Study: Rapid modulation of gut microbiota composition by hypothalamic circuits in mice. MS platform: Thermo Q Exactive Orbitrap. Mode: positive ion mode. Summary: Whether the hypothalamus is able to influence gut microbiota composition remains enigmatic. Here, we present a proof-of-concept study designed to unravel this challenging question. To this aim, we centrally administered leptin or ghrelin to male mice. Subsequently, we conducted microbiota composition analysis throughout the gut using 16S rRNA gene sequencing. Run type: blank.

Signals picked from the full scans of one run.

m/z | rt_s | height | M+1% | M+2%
137.050 | 1914 | 2.4e4 | - | -
196.097 | 1914 | 2.0e4 | - | -
229.199 | 1914 | 1.9e4 | - | -
103.087 | 1914 | 1.8e4 | - | -
212.139 | 1914 | 1.7e4 | - | -
338.253 | 1914 | 1.6e4 | - | -
210.112 | 1914 | 1.6e4 | - | -
101.035 | 1914 | 1.6e4 | - | -
393.297 | 1914 | 1.5e4 | - | -
180.067 | 1914 | 1.2e4 | - | -
61.040 | 1918 | 1.7e5 | - | -
84.061 | 1918 | 2.3e4 | - | -
372.289 | 1918 | 1.8e4 | - | -
608.384 | 1921 | 1.6e4 | - | -
61.040 | 1927 | 1.8e5 | - | -
268.175 | 1927 | 2.2e4 | - | -
780.279 | 1927 | 1.7e4 | - | -
221.026 | 1927 | 1.5e4 | - | -
146.096 | 1927 | 1.4e4 | - | -
254.160 | 1930 | 1.8e4 | - | -
214.155 | 1930 | 1.7e4 | - | -
217.155 | 1930 | 1.7e4 | - | -
91.088 | 1930 | 1.5e4 | - | -
73.028 | 1930 | 1.4e4 | - | -
66.034 | 1934 | 1.4e5 | - | -
183.113 | 1934 | 2.2e4 | - | -
198.149 | 1934 | 1.7e4 | - | -
163.086 | 1934 | 1.7e4 | - | -
156.113 | 1934 | 1.3e4 | - | -
88.076 | 1937 | 4.5e5 | - | -
79.990 | 1937 | 3.7e5 | - | -
83.040 | 1937 | 1.4e5 | - | -
81.050 | 1937 | 2.2e4 | - | -
680.478 | 1937 | 2.0e4 | - | -
104.037 | 1940 | 1.7e4 | - | -
228.128 | 1940 | 1.4e4 | - | -
113.107 | 1940 | 1.4e4 | - | -
104.071 | 1947 | 5.0e5 | - | -
60.045 | 1947 | 3.6e5 | - | -
132.091 | 1947 | 1.5e4 | - | -
212.103 | 1947 | 1.2e4 | - | -
83.075 | 1950 | 1.7e4 | - | -
146.137 | 1950 | 1.2e4 | - | -
110.060 | 1956 | 3.2e4 | - | -
83.080 | 1960 | 1.1e5 | - | -
177.102 | 1960 | 1.9e4 | - | -
79.990 | 1966 | 4.8e5 | - | -
83.040 | 1966 | 1.5e5 | - | -
132.107 | 1966 | 2.7e4 | - | -
144.988 | 1966 | 2.6e4 | - | -
257.179 | 1966 | 1.9e4 | - | -
88.076 | 1969 | 5.1e5 | - | -
96.064 | 1969 | 4.3e5 | - | -
60.045 | 1969 | 3.8e5 | - | -
123.055 | 1969 | 3.5e5 | - | -
60.081 | 1969 | 3.3e5 | - | -
